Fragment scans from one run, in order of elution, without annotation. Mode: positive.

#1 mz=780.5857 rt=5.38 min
#1 '111.0850','154'
#2 '124.9697','149'
#3 '141.1413','173'
#4 '146.9534','156'
#5 '184.0493','999'
#6 '185.0481','169'
#7 '207.8815','164'
#8 '297.2453','156'
#9 '314.9439','151'
#10 '363.2790','176'
#11 '382.1124','151'
#12 '385.2549','154'
#13 '389.2947','347'
#14 '390.2983','310'
#15 '392.2866','208'
#16 '396.8993','156'
#17 '443.4335','161'
#18 '619.1265','151'
#19 '723.4700','217'
#20 '723.5029','149'
#21 '776.5251','149'
#22 '777.0625','151'

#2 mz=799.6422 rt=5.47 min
#1 '134.9715','45'
#2 '135.0501','56'
#3 '141.0279','56'
#4 '164.0407','57'
#5 '168.0397','69'
#6 '176.0391','47'
#7 '176.1221','50'
#8 '183.7925','44'
#9 '183.8814','63'
#10 '184.0496','999'
#11 '185.0515','146'
#12 '194.9792','46'
#13 '200.9346','45'
#14 '323.8758','47'
#15 '366.1207','54'
#16 '559.4933','47'
#17 '593.8752','51'
#18 '689.8940','46'
#19 '742.6082','46'
#20 '795.5461','48'
#21 '796.6189','51'
#22 '797.6353','54'

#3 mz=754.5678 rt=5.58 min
#1 '55.0219','136'
#2 '81.0298','111'
#3 '95.0492','97'
#4 '104.0753','100'
#5 '140.0402','111'
#6 '183.2242','97'
#7 '184.0501','999'
#8 '184.0807','107'
#9 '204.1517','102'
#10 '274.1015','100'
#11 '335.2547','100'
#12 '337.2565','206'
#13 '338.2718','133'
#14 '339.2792','102'
#15 '349.3336','114'
#16 '355.0379','100'
#17 '361.2619','169'
#18 '363.2767','230'
#19 '364.2545','107'
#20 '364.2824','131'
#21 '611.5310','146'
#22 '612.5346','124'

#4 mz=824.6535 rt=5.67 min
#1 '86.0572','81'
#2 '125.9719','93'
#3 '138.0239','89'
#4 '184.0506','999'
#5 '185.0570','165'
#6 '223.9492','139'
#7 '303.1939','83'
#8 '309.1178','79'
#9 '322.0608','81'
#10 '363.0008','72'
#11 '397.2357','86'
#12 '620.4525','72'
#13 '631.6187','72'
#14 '742.4619','72'
#15 '754.5464','72'
#16 '762.6058','79'
#17 '768.5879','85'
#18 '770.6031','84'
#19 '777.5275','83'
#20 '807.0422','72'
#21 '820.6382','74'
#22 '822.6339','133'

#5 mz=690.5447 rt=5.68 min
#1 '124.9696','75'
#2 '165.0481','76'
#3 '173.0511','88'
#4 '176.0482','86'
#5 '184.0497','999'
#6 '185.0615','105'
#7 '218.9523','88'
#8 '254.8100','102'
#9 '289.0826','78'
#10 '337.0954','76'
#11 '338.1035','107'
#12 '339.2792','131'
#13 '349.2035','92'
#14 '350.2296','81'
#15 '362.2815','104'
#16 '364.2101','78'
#17 '385.2078','99'
#18 '480.3352','79'
#19 '500.9196','79'
#20 '510.1898','78'
#21 '602.2323','88'
#22 '643.3837','94'

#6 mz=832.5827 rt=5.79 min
#1 '75.8743','92'
#2 '96.0543','78'
#3 '109.0696','79'
#4 '124.9652','148'
#5 '177.0840','107'
#6 '184.0492','999'
#7 '184.0872','105'
#8 '185.0542','143'
#9 '200.1126','75'
#10 '251.2145','81'
#11 '337.0956','93'
#12 '341.2988','81'
#13 '352.0253','75'
#14 '408.6888','75'
#15 '450.7393','76'
#16 '590.2914','79'
#17 '650.5757','99'
#18 '651.5263','81'
#19 '695.1727','83'
#20 '710.5245','81'
#21 '774.5504','120'
#22 '832.5749','89'

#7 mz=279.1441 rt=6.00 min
#1 '104.9150','112'
#2 '105.0382','105'
#3 '115.0190','132'
#4 '117.0420','235'
#5 '120.0161','91'
#6 '120.9967','201'
#7 '142.0476','105'
#8 '148.0411','85'
#9 '148.9957','999'
#10 '150.0048','117'
#11 '167.0724','140'
#12 '178.0511','101'
#13 '179.0634','169'
#14 '185.1672','110'
#15 '189.0469','117'
#16 '191.0707','215'
#17 '192.0682','101'
#18 '193.0769','114'
#19 '202.0242','94'
#20 '202.0581','94'
#21 '203.0657','98'
#22 '217.0802','158'

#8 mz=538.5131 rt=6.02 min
#1 '81.0298','58'
#2 '82.0319','67'
#3 '109.0198','65'
#4 '140.0422','75'
#5 '167.0132','58'
#6 '241.7730','56'
#7 '248.2832','54'
#8 '252.2494','129'
#9 '252.2997','86'
#10 '253.2558','155'
#11 '256.2459','83'
#12 '262.2403','77'
#13 '263.2410','60'
#14 '264.2531','999'
#15 '265.2562','299'
#16 '266.2748','77'
#17 '282.2651','181'
#18 '284.2757','72'
#19 '353.0182','57'
#20 '520.5609','57'
#21 '522.5218','131'
#22 '536.6060','55'

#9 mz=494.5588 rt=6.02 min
#1 '85.0611','73'
#2 '162.0251','63'
#3 '175.0763','72'
#4 '179.0712','99'
#5 '184.0554','79'
#6 '185.0508','79'
#7 '186.0719','76'
#8 '202.8670','72'
#9 '207.0792','82'
#10 '215.0922','72'
#11 '230.8961','64'
#12 '235.1143','86'
#13 '271.2980','58'
#14 '284.2593','66'
#15 '335.6591','72'
#16 '352.2791','107'
#17 '382.6761','84'
#18 '395.1586','87'
#19 '419.1967','64'
#20 '423.0601','76'
#21 '430.2130','67'
#22 '494.5602','999'

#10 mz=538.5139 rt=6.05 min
#1 '92.8882','59'
#2 '95.0511','63'
#3 '184.0566','54'
#4 '234.9068','49'
#5 '236.2142','62'
#6 '252.2526','145'
#7 '253.2495','78'
#8 '256.2425','54'
#9 '257.2465','64'
#10 '262.2298','60'
#11 '264.2520','999'
#12 '265.2537','294'
#13 '266.2666','101'
#14 '282.2640','237'
#15 '283.2665','63'
#16 '297.9857','54'
#17 '302.2909','60'
#18 '335.0979','53'
#19 '337.1389','52'
#20 '421.1602','49'
#21 '520.5056','86'
#22 '522.5212','60'

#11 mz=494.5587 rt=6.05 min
#1 '121.0660','73'
#2 '159.0572','71'
#3 '174.9287','71'
#4 '176.8325','90'
#5 '189.0559','64'
#6 '203.9045','60'
#7 '204.8993','62'
#8 '208.0848','58'
#9 '235.1536','49'
#10 '240.2695','65'
#11 '243.2649','57'
#12 '250.2478','58'
#13 '266.2555','80'
#14 '270.2998','106'
#15 '283.3379','55'
#16 '335.2107','50'
#17 '338.0996','58'
#18 '349.1772','52'
#19 '402.4030','62'
#20 '470.7112','55'
#21 '492.3689','59'
#22 '494.5604','999'

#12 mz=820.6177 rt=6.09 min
#1 '75.1018','49'
#2 '86.0581','121'
#3 '133.9339','56'
#4 '146.9549','83'
#5 '184.0506','999'
#6 '194.9819','51'
#7 '216.0581','49'
#8 '292.0971','53'
#9 '365.3299','51'
#10 '615.5711','59'
#11 '635.4912','51'
#12 '666.4843','74'
#13 '757.5126','65'
#14 '758.5063','124'
#15 '759.5212','149'
#16 '760.5503','63'
#17 '760.5903','61'
#18 '761.5374','107'
#19 '762.5440','83'
#20 '764.5560','50'
#21 '818.6017','127'
#22 '820.6163','119'

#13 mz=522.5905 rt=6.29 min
#1 '128.9372','45'
#2 '132.9347','74'
#3 '149.1023','53'
#4 '157.9807','46'
#5 '179.0444','45'
#6 '184.0554','58'
#7 '195.0957','43'
#8 '217.0558','71'
#9 '264.2512','60'
#10 '265.2582','74'
#11 '265.2832','52'
#12 '266.2708','73'
#13 '267.2816','135'
#14 '270.3031','82'
#15 '323.1318','44'
#16 '393.2358','51'
#17 '452.2210','51'
#18 '482.0748','70'
#19 '519.4813','62'
#20 '520.5421','58'
#21 '520.5777','56'
#22 '522.5945','999'

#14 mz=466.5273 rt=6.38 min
#1 '98.9486','58'
#2 '99.0831','58'
#3 '129.0886','57'
#4 '161.0899','43'
#5 '173.9284','58'
#6 '180.9705','46'
#7 '182.1627','47'
#8 '184.0486','57'
#9 '214.2320','47'
#10 '242.2675','48'
#11 '245.0763','42'
#12 '294.2911','45'
#13 '313.1576','45'
#14 '336.2127','41'
#15 '380.6952','39'
#16 '383.6877','50'
#17 '386.2621','52'
#18 '445.3904','39'
#19 '447.6757','39'
#20 '461.0275','46'
#21 '464.5214','41'
#22 '466.5269','999'

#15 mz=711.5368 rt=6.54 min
#1 '93.0359','105'
#2 '146.9538','222'
#3 '147.9563','125'
#4 '184.0498','999'
#5 '185.0603','211'
#6 '186.0529','114'
#7 '293.2827','99'
#8 '301.0172','123'
#9 '337.2612','157'
#10 '339.2709','108'
#11 '451.1696','114'
#12 '507.4727','92'
#13 '528.4662','224'
#14 '529.4816','106'
#15 '530.5002','108'
#16 '607.4150','136'
#17 '615.5062','99'
#18 '651.4387','97'
#19 '652.4604','222'
#20 '653.4714','149'
#21 '670.2177','127'
#22 '711.5330','250'

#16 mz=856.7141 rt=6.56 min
#1 '83.0437','70'
#2 '144.0643','67'
#3 '146.9574','98'
#4 '178.0988','85'
#5 '184.0489','999'
#6 '185.0494','148'
#7 '194.1502','65'
#8 '367.2900','65'
#9 '431.1785','75'
#10 '494.5499','79'
#11 '561.5035','100'
#12 '600.4995','75'
#13 '651.5079','76'
#14 '671.4924','83'
#15 '768.5800','94'
#16 '786.4895','64'
#17 '795.5096','85'
#18 '796.5117','65'
#19 '797.4963','86'
#20 '799.5384','64'
#21 '854.5668','110'
#22 '856.7191','106'

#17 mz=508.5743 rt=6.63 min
#1 '98.0584','81'
#2 '149.0733','82'
#3 '174.1172','111'
#4 '199.9072','81'
#5 '202.0267','86'
#6 '224.9620','100'
#7 '240.2882','79'
#8 '283.1575','67'
#9 '284.2793','91'
#10 '337.1685','72'
#11 '384.2721','72'
#12 '388.1516','82'
#13 '394.4435','53'
#14 '408.9379','58'
#15 '418.2202','91'
#16 '436.4034','63'
#17 '438.4948','60'
#18 '465.5062','53'
#19 '465.7175','61'
#20 '506.1835','53'
#21 '506.5772','53'
#22 '508.5753','999'

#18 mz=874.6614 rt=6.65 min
#1 '112.0533','103'
#2 '146.9504','180'
#3 '184.0508','999'
#4 '185.0490','212'
#5 '210.0717','106'
#6 '336.1070','113'
#7 '337.0940','232'
#8 '338.0970','153'
#9 '494.5602','162'
#10 '499.3020','114'
#11 '599.5060','113'
#12 '600.4968','189'
#13 '601.5081','119'
#14 '603.5217','104'
#15 '692.7904','122'
#16 '796.6239','109'
#17 '808.5792','144'
#18 '812.5533','129'
#19 '813.5619','189'
#20 '814.5684','127'
#21 '870.6235','132'
#22 '874.6735','320'

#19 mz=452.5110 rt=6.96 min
#1 '119.0552','84'
#2 '143.0589','61'
#3 '161.8581','55'
#4 '187.0142','420'
#5 '188.0161','51'
#6 '198.1935','43'
#7 '215.2381','47'
#8 '228.2153','145'
#9 '228.8434','56'
#10 '234.1612','67'
#11 '241.0193','65'
#12 '256.2515','63'
#13 '256.2817','74'
#14 '330.3011','43'
#15 '343.2962','68'
#16 '369.1555','71'
#17 '407.3880','65'
#18 '417.4648','67'
#19 '430.3080','52'
#20 '432.8934','70'
#21 '450.3594','58'
#22 '452.5086','999'

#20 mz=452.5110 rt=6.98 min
#1 '100.0435','76'
#2 '111.0493','67'
#3 '137.8815','72'
#4 '154.9814','74'
#5 '170.0797','73'
#6 '187.0118','339'
#7 '188.0187','118'
#8 '199.1546','67'
#9 '209.0671','82'
#10 '228.2438','103'
#11 '229.2435','71'
#12 '232.1514','86'
#13 '240.1311','69'
#14 '246.2262','90'
#15 '331.3025','77'
#16 '334.2800','91'
#17 '336.0743','82'
#18 '360.2526','82'
#19 '371.9987','95'
#20 '436.1668','95'
#21 '437.3509','68'
#22 '452.5105','999'

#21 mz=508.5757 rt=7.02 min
#1 '62.9623','39'
#2 '79.0125','36'
#3 '98.0684','38'
#4 '127.1196','39'
#5 '138.0125','39'
#6 '141.1320','39'
#7 '145.0613','42'
#8 '171.0355','36'
#9 '197.0617','54'
#10 '224.2145','45'
#11 '229.2016','41'
#12 '256.2501','39'
#13 '268.3168','55'
#14 '291.1046','42'
#15 '337.4063','36'
#16 '362.2973','36'
#17 '419.2216','45'
#18 '426.9293','48'
#19 '439.3369','36'
#20 '505.6746','36'
#21 '506.5535','103'
#22 '508.5750','999'

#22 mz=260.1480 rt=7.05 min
#1 '92.0241','98'
#2 '93.0196','89'
#3 '105.0332','98'
#4 '109.0656','119'
#5 '112.0177','101'
#6 '117.0374','94'
#7 '130.0342','220'
#8 '133.0240','220'
#9 '146.0296','336'
#10 '147.0419','280'
#11 '154.0400','101'
#12 '162.0430','78'
#13 '170.8640','103'
#14 '175.0374','847'
#15 '176.0450','177'
#16 '184.0787','87'
#17 '188.0541','318'
#18 '189.0510','96'
#19 '201.0900','78'
#20 '203.0797','87'
#21 '207.0228','83'
#22 '260.1498','999'

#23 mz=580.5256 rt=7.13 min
#1 '135.1058','33'
#2 '239.2235','30'
#3 '264.2520','999'
#4 '265.2563','207'
#5 '266.2611','41'
#6 '280.2450','40'
#7 '298.2957','39'
#8 '324.2767','43'
#9 '502.4895','77'
#10 '578.6472','56'

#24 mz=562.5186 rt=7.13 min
#1 '183.2057','111'
#2 '237.0942','134'
#3 '262.2334','208'
#4 '264.2530','693'
#5 '264.2964','116'
#6 '282.2635','444'
#7 '306.2653','285'
#8 '308.2788','120'
#9 '309.3114','109'
#10 '310.2946','999'
#11 '311.2997','240'
#12 '312.2968','188'
#13 '323.2949','233'
#14 '323.3364','132'
#15 '324.2985','109'
#16 '327.3256','528'
#17 '328.3250','196'
#18 '390.9656','114'
#19 '559.5068','322'
#20 '560.5117','277'
#21 '560.5820','136'
#22 '562.5124','229'

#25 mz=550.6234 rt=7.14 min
#1 '107.0091','77'
#2 '149.1149','83'
#3 '205.0906','61'
#4 '231.1925','78'
#5 '278.3147','77'
#6 '281.2944','95'
#7 '284.2797','63'
#8 '285.2805','78'
#9 '295.2587','149'
#10 '295.2878','73'
#11 '296.2711','79'
#12 '308.2836','120'
#13 '320.1556','77'
#14 '325.3091','90'
#15 '361.2538','63'
#16 '488.5005','63'
#17 '493.5797','63'
#18 '529.4894','72'
#19 '532.5724','62'
#20 '547.5401','78'
#21 '548.6030','105'
#22 '550.6230','999'

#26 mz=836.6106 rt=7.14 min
#1 '95.0514','35'
#2 '112.1187','43'
#3 '124.9698','58'
#4 '146.9545','102'
#5 '164.9693','40'
#6 '184.0195','37'
#7 '184.0503','999'
#8 '185.0521','92'
#9 '389.2928','42'
#10 '649.5196','48'
#11 '650.5698','65'
#12 '651.5385','45'
#13 '652.5358','49'
#14 '747.4939','54'
#15 '764.5430','53'
#16 '777.5479','48'
#17 '778.5374','37'
#18 '781.5176','42'
#19 '832.5906','41'
#20 '833.6122','37'
#21 '834.6016','146'
#22 '836.6125','90'

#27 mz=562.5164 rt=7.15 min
#1 '250.1192','123'
#2 '252.1198','127'
#3 '264.2521','851'
#4 '265.2601','127'
#5 '280.2433','129'
#6 '281.2776','123'
#7 '282.2636','231'
#8 '294.2535','125'
#9 '298.2196','129'
#10 '306.2691','331'
#11 '307.2738','189'
#12 '309.2831','129'
#13 '310.2958','999'
#14 '311.2881','154'
#15 '323.2941','483'
#16 '325.3078','231'
#17 '327.3215','319'
#18 '338.0892','137'
#19 '379.0410','139'
#20 '559.5152','535'
#21 '559.8700','123'
#22 '560.5118','341'

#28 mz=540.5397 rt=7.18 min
#1 '146.9591','57'
#2 '195.1597','57'
#3 '216.9534','53'
#4 '252.2513','96'
#5 '256.2489','114'
#6 '264.2525','332'
#7 '265.2535','104'
#8 '266.2641','143'
#9 '267.2740','96'
#10 '281.2790','64'
#11 '282.2646','373'
#12 '283.2641','124'
#13 '283.2946','59'
#14 '284.2802','104'
#15 '285.2835','80'
#16 '310.3059','92'
#17 '398.7746','59'
#18 '522.5192','140'
#19 '523.5194','54'
#20 '537.6126','145'
#21 '538.6170','80'
#22 '540.5444','999'

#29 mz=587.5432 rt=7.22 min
#1 '107.0274','132'
#2 '116.9727','125'
#3 '121.0704','153'
#4 '137.0585','91'
#5 '145.0538','94'
#6 '159.0899','94'
#7 '185.0750','98'
#8 '255.1084','123'
#9 '265.1668','119'
#10 '265.2478','130'
#11 '291.2195','98'
#12 '300.3019','117'
#13 '311.8923','140'
#14 '312.2867','119'
#15 '334.3000','102'
#16 '351.3258','232'
#17 '363.1637','91'
#18 '385.3991','91'
#19 '568.8376','93'
#20 '584.5153','215'
#21 '585.5386','94'
#22 '587.5408','999'

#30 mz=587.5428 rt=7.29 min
#1 '107.0544','115'
#2 '121.0795','102'
#3 '157.0953','95'
#4 '166.0616','108'
#5 '170.0930','131'
#6 '189.0565','94'
#7 '195.1047','92'
#8 '198.1463','120'
#9 '227.1746','90'
#10 '233.0950','111'
#11 '251.1174','115'
#12 '308.2780','94'
#13 '309.2794','115'
#14 '310.3008','125'
#15 '311.3071','129'
#16 '314.2711','122'
#17 '325.3102','132'
#18 '335.2664','180'
#19 '363.1704','104'
#20 '479.4785','102'
#21 '566.1397','92'
#22 '587.5433','999'

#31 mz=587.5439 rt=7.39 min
#1 '108.0441','95'
#2 '111.0431','82'
#3 '221.0935','88'
#4 '253.0741','109'
#5 '274.1775','102'
#6 '287.2504','91'
#7 '308.2693','89'
#8 '311.2960','77'
#9 '313.2634','94'
#10 '349.2991','83'
#11 '352.2492','80'
#12 '459.3305','94'
#13 '468.5364','80'
#14 '475.3903','85'
#15 '506.3494','80'
#16 '526.4877','75'
#17 '551.4586','77'
#18 '569.5494','77'
#19 '585.4766','102'
#20 '585.7026','83'
#21 '585.9455','102'
#22 '587.5452','999'

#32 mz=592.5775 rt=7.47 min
#1 '104.9801','112'
#2 '125.0542','103'
#3 '130.1278','107'
#4 '174.0282','81'
#5 '180.0731','83'
#6 '181.0536','114'
#7 '183.0844','118'
#8 '227.1084','88'
#9 '296.2762','120'
#10 '310.2622','109'
#11 '310.3027','239'
#12 '311.2879','99'
#13 '322.3324','90'
#14 '327.3183','85'
#15 '367.3091','99'
#16 '455.3598','121'
#17 '578.6136','103'
#18 '589.3745','101'
#19 '589.5490','90'
#20 '590.3836','121'
#21 '590.5695','101'
#22 '592.5770','999'

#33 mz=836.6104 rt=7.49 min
#1 '86.0623','56'
#2 '146.9547','90'
#3 '184.0505','999'
#4 '185.0553','113'
#5 '205.1160','56'
#6 '207.9836','51'
#7 '649.4971','61'
#8 '651.5278','128'
#9 '652.5312','61'
#10 '653.5374','91'
#11 '706.4953','60'
#12 '709.5066','58'
#13 '747.4836','85'
#14 '748.5065','59'
#15 '768.4966','57'
#16 '775.5209','74'
#17 '776.5920','54'
#18 '777.5405','51'
#19 '833.6339','61'
#20 '834.5287','77'
#21 '834.5954','96'
#22 '836.6149','114'

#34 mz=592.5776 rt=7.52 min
#1 '127.1217','99'
#2 '149.0588','97'
#3 '163.0491','89'
#4 '169.1734','80'
#5 '189.1464','84'
#6 '227.1772','89'
#7 '233.2099','91'
#8 '236.2161','79'
#9 '267.2755','77'
#10 '284.2593','96'
#11 '311.3135','94'
#12 '312.2667','113'
#13 '336.2858','87'
#14 '341.3246','94'
#15 '351.1754','92'
#16 '401.6981','79'
#17 '463.1644','84'
#18 '466.5204','125'
#19 '589.5692','87'
#20 '590.4172','91'
#21 '590.5543','116'
#22 '592.5720','999'

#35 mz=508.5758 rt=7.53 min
#1 '97.0332','51'
#2 '217.0561','43'
#3 '243.2343','37'
#4 '243.9511','51'
#5 '254.2439','41'
#6 '256.2863','39'
#7 '264.2517','33'
#8 '271.2522','38'
#9 '271.3046','46'
#10 '278.1353','46'
#11 '282.2649','64'
#12 '284.3164','73'
#13 '285.3229','36'
#14 '291.8885','43'
#15 '292.8641','36'
#16 '335.2368','41'
#17 '427.9359','36'
#18 '460.4987','46'
#19 '504.2134','38'
#20 '506.5603','46'
#21 '506.6134','40'
#22 '508.5766','999'

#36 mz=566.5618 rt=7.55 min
#1 '196.0802','97'
#2 '205.9767','106'
#3 '209.0958','118'
#4 '252.9443','108'
#5 '281.3206','157'
#6 '282.2646','472'
#7 '283.2660','179'
#8 '299.2909','157'
#9 '299.3363','99'
#10 '310.2678','144'
#11 '310.2963','500'
#12 '311.3030','312'
#13 '311.3380','127'
#14 '327.3249','157'
#15 '339.1280','127'
#16 '407.7810','105'
#17 '409.4729','101'
#18 '519.2689','95'
#19 '534.5048','97'
#20 '564.3585','133'
#21 '564.6068','185'
#22 '566.5588','999'

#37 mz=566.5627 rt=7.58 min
#1 '151.1220','99'
#2 '158.9345','103'
#3 '202.9123','79'
#4 '224.0476','77'
#5 '226.9334','84'
#6 '227.1802','76'
#7 '232.7820','86'
#8 '237.0939','76'
#9 '268.2449','71'
#10 '281.2727','87'
#11 '282.2643','314'
#12 '284.2707','98'
#13 '294.2571','76'
#14 '299.2914','102'
#15 '309.3073','277'
#16 '309.3557','97'
#17 '310.2963','290'
#18 '310.3391','75'
#19 '311.3031','151'
#20 '327.3255','139'
#21 '391.3228','86'
#22 '566.5600','999'

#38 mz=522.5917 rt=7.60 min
#1 '85.0645','12'
#2 '95.0487','8'
#3 '148.9933','7'
#4 '157.0950','8'
#5 '175.0867','8'
#6 '238.1634','8'
#7 '264.2527','8'
#8 '265.2479','8'
#9 '268.2850','8'
#10 '270.3003','35'
#11 '271.3015','14'
#12 '272.3066','9'
#13 '282.2637','10'
#14 '283.1609','8'
#15 '296.2521','9'
#16 '372.2211','8'
#17 '456.0046','8'
#18 '481.5648','9'
#19 '506.5151','8'
#20 '513.7526','8'
#21 '520.5726','44'
#22 '522.5912','999'

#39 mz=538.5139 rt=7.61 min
#1 '93.0346','139'
#2 '96.0445','61'
#3 '149.1025','65'
#4 '247.9356','60'
#5 '250.2198','60'
#6 '252.2525','142'
#7 '256.2441','107'
#8 '262.2339','345'
#9 '262.2705','75'
#10 '264.2514','999'
#11 '264.7657','69'
#12 '265.2578','225'
#13 '280.2443','141'
#14 '281.2824','78'
#15 '282.2639','401'
#16 '283.2859','69'
#17 '299.2906','85'
#18 '492.5493','64'
#19 '492.5990','60'
#20 '521.5773','66'
#21 '522.5179','165'
#22 '536.6081','130'

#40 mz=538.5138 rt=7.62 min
#1 '109.0218','51'
#2 '125.0986','45'
#3 '177.0865','53'
#4 '189.0342','47'
#5 '194.1334','61'
#6 '225.0962','43'
#7 '228.1129','46'
#8 '249.2457','47'
#9 '250.2396','47'
#10 '252.2524','151'
#11 '262.2356','170'
#12 '263.2414','139'
#13 '264.2510','999'
#14 '264.3010','52'
#15 '265.2538','245'
#16 '267.2688','48'
#17 '282.2643','128'
#18 '283.2749','45'
#19 '284.2778','76'
#20 '284.3128','50'
#21 '521.5135','47'
#22 '536.6016','204'

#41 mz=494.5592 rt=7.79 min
#1 '106.9924','20'
#2 '131.0593','23'
#3 '133.0701','18'
#4 '184.0480','22'
#5 '185.0560','21'
#6 '190.1099','23'
#7 '205.8882','21'
#8 '227.0032','22'
#9 '242.2662','22'
#10 '243.2743','21'
#11 '258.0253','22'
#12 '286.1930','19'
#13 '302.8617','23'
#14 '311.3518','17'
#15 '332.9762','18'
#16 '340.9314','18'
#17 '364.1569','20'
#18 '396.4555','18'
#19 '415.6789','21'
#20 '490.7208','22'
#21 '490.9763','23'
#22 '494.5598','999'

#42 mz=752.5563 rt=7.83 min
#1 '97.0272','117'
#2 '121.0737','134'
#3 '146.9535','164'
#4 '184.0505','574'
#5 '185.0502','117'
#6 '201.1375','109'
#7 '203.1596','94'
#8 '231.1557','91'
#9 '279.2504','147'
#10 '339.2839','103'
#11 '361.2618','367'
#12 '362.2735','94'
#13 '363.2812','129'
#14 '364.2473','166'
#15 '387.2768','206'
#16 '388.2881','123'
#17 '389.2934','999'
#18 '390.2741','124'
#19 '390.2961','115'
#20 '571.4595','163'
#21 '610.5197','115'
#22 '611.5286','232'

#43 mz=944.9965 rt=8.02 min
#1 '89.0250','686'
#2 '128.9147','602'
#3 '200.1237','674'
#4 '244.0751','770'
#5 '310.0414','807'
#6 '325.1795','650'
#7 '330.2250','698'
#8 '337.2671','770'
#9 '349.1701','650'
#10 '366.1286','638'
#11 '555.8458','602'
#12 '630.5402','614'
#13 '640.0200','638'
#14 '654.3672','614'
#15 '670.2932','662'
#16 '697.6329','590'
#17 '747.3668','698'
#18 '788.9605','638'
#19 '843.0530','626'
#20 '846.6758','878'
#21 '851.0255','626'
#22 '944.9963','999'

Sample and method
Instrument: maXis
This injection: method: C18 reversed-phase, positive ESI, maXis qTOF; run type: pooled QC
Project: Cross Sectional CF Sputum Samples
